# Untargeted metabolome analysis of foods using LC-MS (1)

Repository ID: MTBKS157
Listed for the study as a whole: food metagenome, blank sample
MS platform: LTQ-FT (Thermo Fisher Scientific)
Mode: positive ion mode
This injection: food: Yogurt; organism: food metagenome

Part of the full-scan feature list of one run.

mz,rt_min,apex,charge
1380.047,48.88,1.1e5,-
1445.152,48.88,1.1e5,-
954.912,48.88,1.0e5,-
965.686,48.88,1.0e5,-
1330.113,48.88,9.8e4,-
1206.792,48.88,9.6e4,-
1196.413,48.88,8.2e4,-
424.949,48.88,8.0e4,-
1285.102,48.88,7.9e4,-
1367.041,48.88,7.8e4,-
966.434,48.88,7.7e4,-
1077.889,48.88,7.6e4,-
1286.026,48.88,6.3e4,-
1240.677,48.91,2.8e5,2
1285.026,48.91,2.8e5,3
1445.280,48.91,2.2e5,-
1051.817,48.91,1.3e5,-
993.142,48.91,1.2e5,-
890.095,48.91,9.3e4,-
964.604,48.91,8.4e4,-
954.511,48.91,8.3e4,-
1158.724,48.91,8.2e4,-
993.542,48.91,7.4e4,-
964.687,48.91,7.0e4,-
1196.532,48.91,6.8e4,-
1285.138,48.94,3.1e5,-
561.193,48.94,1.1e5,-
1063.477,48.94,1.0e5,-
1083.028,48.94,8.1e4,-
1156.322,48.94,8.0e4,-
1196.163,48.94,7.9e4,2
827.452,48.94,7.8e4,3
1156.923,48.97,3.0e5,-
1234.885,48.97,3.0e5,-
1080.775,48.97,2.9e5,-
1284.916,48.97,2.4e5,3
1235.315,48.97,2.2e5,-
1157.222,48.97,1.7e5,-
1080.400,48.97,1.5e5,2
960.576,48.97,1.3e5,3
